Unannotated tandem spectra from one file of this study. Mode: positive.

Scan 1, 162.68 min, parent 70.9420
44.0505 (2), 53.9394 (93), 55.9339 (3), 70.9423 (100)

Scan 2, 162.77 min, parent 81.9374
41.0388 (36), 55.9337 (100)

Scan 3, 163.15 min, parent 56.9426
42.0345 (3), 56.9424 (100)

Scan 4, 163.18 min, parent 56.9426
44.9964 (3), 56.9421 (100)

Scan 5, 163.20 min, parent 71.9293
42.0347 (84), 44.0496 (21), 55.0544 (83), 55.9342 (42), 55.9561 (18), 56.0496 (30), 56.1688 (2), 57.0581 (100), 57.0867 (2), 71.9302 (37)

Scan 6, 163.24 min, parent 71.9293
41.0387 (12), 42.0343 (57), 44.0497 (16), 44.2115 (3), 55.0545 (38), 55.9345 (100), 56.0502 (44), 57.0573 (28), 69.9362 (10), 71.9297 (90)

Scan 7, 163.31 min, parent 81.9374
54.0412 (7), 55.9345 (61), 65.0386 (100), 77.0392 (21)

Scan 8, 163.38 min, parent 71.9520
42.0344 (60), 43.9514 (6), 53.0389 (8), 55.0554 (79), 55.9348 (100), 55.9570 (12), 56.0501 (27), 57.0578 (76), 70.0654 (8), 71.9519 (83)

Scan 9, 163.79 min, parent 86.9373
40.9706 (8), 41.0392 (15), 53.9396 (10), 55.9348 (8), 56.9427 (9), 56.9646 (13), 57.0520 (20), 58.9413 (8), 69.9337 (100), 70.9415 (62)

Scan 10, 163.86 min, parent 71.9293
42.0345 (62), 43.4544 (22), 44.0494 (22), 55.0552 (38), 55.9346 (100), 55.9582 (38), 56.0495 (33), 57.0572 (20), 57.2289 (3), 71.9286 (60)

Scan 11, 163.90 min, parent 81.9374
40.9711 (39), 40.9874 (100), 41.0384 (67)

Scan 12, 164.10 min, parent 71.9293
42.0340 (25), 43.9526 (8), 44.0497 (8), 55.0547 (94), 55.9350 (55), 56.0494 (26), 56.1612 (6), 57.0576 (100), 70.0636 (19), 71.9296 (77)

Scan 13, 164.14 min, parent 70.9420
53.9393 (100), 55.9343 (20), 70.9420 (100)

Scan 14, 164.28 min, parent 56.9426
41.0384 (2), 56.9424 (100)

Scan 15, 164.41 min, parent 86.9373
41.0394 (7), 42.0309 (18), 44.9918 (4), 45.0344 (16), 55.9336 (16), 56.0497 (12), 56.9426 (12), 57.9320 (16), 69.9344 (100), 70.9425 (60)

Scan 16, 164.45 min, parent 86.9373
40.9694 (11), 43.0175 (10), 53.9396 (13), 56.9414 (27), 58.0634 (10), 69.9337 (55), 70.0659 (7), 70.9429 (100)

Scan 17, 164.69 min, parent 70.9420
53.9394 (100), 55.9357 (22), 70.9420 (36)

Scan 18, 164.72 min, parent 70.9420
41.0383 (21), 42.9540 (9), 43.1701 (5), 53.9399 (26), 54.4563 (3), 55.0614 (2), 70.9418 (100)

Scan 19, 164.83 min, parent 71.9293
42.0338 (19), 44.0503 (33), 53.0370 (5), 55.0551 (25), 55.9351 (67), 55.9573 (8), 56.2179 (3), 57.0580 (75), 57.2136 (6), 71.9299 (100)

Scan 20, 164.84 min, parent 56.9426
55.9347 (100), 56.0491 (2), 56.9415 (24), 56.9652 (15)

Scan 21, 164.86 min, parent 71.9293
42.0337 (74), 44.0505 (78), 55.0544 (40), 55.2780 (3), 55.9347 (100), 55.9625 (2), 56.0494 (74), 56.0772 (3), 57.0574 (84), 71.9297 (77)

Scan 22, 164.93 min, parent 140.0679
54.9476 (100), 57.9343 (18), 68.9426 (8), 81.0541 (7), 83.9341 (14), 95.9732 (25), 96.0784 (24), 98.9368 (9), 98.9603 (8), 121.9521 (8)

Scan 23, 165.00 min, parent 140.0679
54.9470 (100), 57.9364 (9), 65.9404 (7), 67.9348 (12), 80.9430 (7), 83.9301 (30), 95.9736 (15), 96.0780 (24), 98.9352 (12), 121.9525 (19)

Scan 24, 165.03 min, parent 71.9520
42.0345 (41), 42.7130 (4), 43.9532 (17), 44.0503 (31), 55.0537 (5), 55.9347 (53), 55.9556 (13), 56.0493 (38), 57.0574 (17), 71.9519 (100)

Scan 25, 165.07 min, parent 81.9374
53.9390 (6), 54.0345 (100), 54.0509 (14), 54.0639 (4), 55.0404 (95), 55.0764 (3), 79.9421 (84)

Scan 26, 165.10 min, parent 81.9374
42.0349 (96), 42.0645 (4), 55.0539 (100), 79.0551 (53)

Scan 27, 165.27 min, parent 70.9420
53.9402 (100), 55.9338 (16), 70.9410 (100)

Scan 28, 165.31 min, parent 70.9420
43.0180 (26), 43.0539 (40), 53.9398 (45), 55.9352 (22), 70.9415 (100)

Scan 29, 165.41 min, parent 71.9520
40.0132 (5), 42.0340 (40), 44.0499 (39), 55.0180 (17), 55.0535 (19), 55.9350 (66), 56.0500 (64), 57.0567 (37), 58.0642 (4), 71.9515 (100)

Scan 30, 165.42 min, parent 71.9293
40.0573 (5), 42.0339 (47), 44.0502 (26), 55.0537 (16), 55.9337 (36), 55.9575 (24), 56.0510 (5), 57.0568 (100), 57.0843 (3), 71.9288 (84)

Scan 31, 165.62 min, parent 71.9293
42.0342 (100), 44.0500 (40), 55.0547 (41), 55.9342 (22), 56.0520 (25), 56.3276 (5), 56.6934 (2), 57.0568 (31), 71.9285 (54)

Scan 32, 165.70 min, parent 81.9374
78.0409 (83), 79.9422 (100), 81.9371 (56)

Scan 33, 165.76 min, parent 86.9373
42.9650 (9), 55.9345 (16), 56.0493 (32), 57.0558 (16), 57.9339 (23), 58.0659 (34), 69.9338 (100), 70.0724 (25), 70.9427 (79), 86.9365 (25)

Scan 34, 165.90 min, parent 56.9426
42.0340 (5), 56.9424 (100)

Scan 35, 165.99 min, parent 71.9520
42.0346 (29), 42.3130 (3), 43.0362 (14), 44.0482 (22), 44.1790 (3), 55.0554 (82), 55.9352 (20), 56.0508 (16), 57.0570 (68), 71.9533 (100)

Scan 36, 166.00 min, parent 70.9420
53.9391 (100), 54.0804 (4), 54.1513 (3), 68.0484 (14), 70.9416 (51)

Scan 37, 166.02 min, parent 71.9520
42.0343 (25), 43.9516 (10), 44.0503 (30), 55.0546 (41), 55.9343 (42), 55.9573 (20), 56.0494 (33), 57.0578 (38), 70.0650 (16), 71.9522 (100)

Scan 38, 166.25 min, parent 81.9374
40.9871 (89), 41.0388 (100)

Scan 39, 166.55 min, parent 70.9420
53.9393 (100), 70.9416 (94)

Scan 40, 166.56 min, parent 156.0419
51.9388 (100), 56.9418 (61), 68.9337 (8), 71.0214 (11), 71.9508 (68), 96.9368 (8), 97.0101 (4), 139.0853 (96), 139.1319 (4), 139.9081 (19)

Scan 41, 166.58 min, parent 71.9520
42.0337 (34), 44.0508 (51), 51.0216 (19), 55.0552 (42), 55.9346 (27), 55.9572 (4), 56.0492 (55), 57.0575 (61), 57.6405 (4), 71.9514 (100)

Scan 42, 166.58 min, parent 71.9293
41.0386 (13), 44.0497 (49), 53.0391 (12), 55.0532 (10), 55.9341 (40), 55.9569 (12), 56.0498 (53), 57.0584 (55), 71.9301 (100)

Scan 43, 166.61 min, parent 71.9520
42.0348 (42), 44.0506 (49), 53.0389 (4), 55.0547 (15), 55.9349 (100), 56.0496 (35), 57.0576 (38), 71.9514 (36)

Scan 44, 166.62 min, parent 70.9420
53.9393 (74), 53.9646 (3), 54.0929 (2), 70.9424 (100)

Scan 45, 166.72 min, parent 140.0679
52.9989 (5), 54.9472 (100), 57.9348 (6), 67.9348 (8), 81.9378 (7), 83.9299 (29), 95.9740 (10), 96.0783 (19), 98.9005 (6), 121.9505 (7)

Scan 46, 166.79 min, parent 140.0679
51.9400 (16), 54.9475 (100), 57.9340 (11), 80.9441 (13), 81.0549 (23), 83.9330 (33), 94.9420 (10), 95.9741 (41), 96.0780 (29), 98.9387 (16)

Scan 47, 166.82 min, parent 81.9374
40.9895 (100), 41.0383 (91), 50.9898 (25)

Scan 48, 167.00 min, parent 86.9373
43.0547 (35), 53.9365 (8), 55.9316 (5), 56.9431 (40), 57.0567 (19), 69.9338 (100), 70.9408 (72), 70.9685 (2)

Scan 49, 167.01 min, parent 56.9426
55.9346 (100), 56.9422 (25), 56.9650 (15)

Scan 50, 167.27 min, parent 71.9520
41.0384 (12), 42.0336 (100), 43.0548 (14), 44.0492 (12), 55.0539 (20), 55.9345 (87), 55.9579 (50), 56.0491 (30), 57.0574 (37), 71.9515 (93)

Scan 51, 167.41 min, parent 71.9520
42.0346 (100), 43.0424 (6), 44.0505 (37), 53.0394 (14), 55.0498 (18), 55.9343 (26), 55.9569 (35), 56.0496 (18), 57.0577 (41), 71.9528 (90)

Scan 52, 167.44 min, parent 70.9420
42.0346 (39), 43.0541 (13), 43.9553 (29), 53.9398 (100), 70.9415 (41)

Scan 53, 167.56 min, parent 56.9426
42.0350 (4), 56.9423 (100)

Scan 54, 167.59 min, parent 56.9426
55.9349 (100), 56.9420 (29), 56.9650 (17)

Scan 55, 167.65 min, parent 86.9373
43.0552 (12), 44.0497 (12), 53.9391 (11), 55.9339 (6), 56.9422 (7), 58.0663 (29), 69.9338 (100), 70.9415 (67), 70.9659 (5), 86.9359 (29)

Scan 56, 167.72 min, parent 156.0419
49.9468 (65), 67.9349 (74), 68.9340 (100), 71.9517 (77), 72.9371 (74), 83.9300 (76), 111.9691 (25), 112.0491 (41), 112.9577 (32), 123.8888 (25)

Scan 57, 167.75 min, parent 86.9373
41.0393 (30), 44.0492 (63), 44.9915 (28), 53.9377 (13), 56.9409 (28), 57.0575 (25), 58.9406 (14), 66.9518 (45), 69.9343 (77), 70.9420 (100)

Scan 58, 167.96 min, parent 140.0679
51.9406 (18), 53.0003 (16), 54.9470 (100), 57.9342 (12), 63.9547 (7), 83.9297 (23), 96.0780 (33), 98.9377 (6), 121.9528 (10), 123.0503 (10)

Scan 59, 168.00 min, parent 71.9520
42.0349 (100), 44.0490 (36), 53.0367 (13), 55.9353 (21), 55.9584 (4), 56.0492 (52), 57.0565 (11), 57.2578 (5), 57.3739 (5), 71.9519 (54)

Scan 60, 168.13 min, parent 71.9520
42.0342 (100), 43.4865 (3), 44.0499 (42), 55.0548 (60), 55.9348 (43), 55.9579 (9), 56.0495 (52), 57.0567 (37), 71.9519 (90)

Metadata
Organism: Homo sapiens
MS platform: 6545 Q-TOF LC/MS
This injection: dose: 40 uL injection
Title: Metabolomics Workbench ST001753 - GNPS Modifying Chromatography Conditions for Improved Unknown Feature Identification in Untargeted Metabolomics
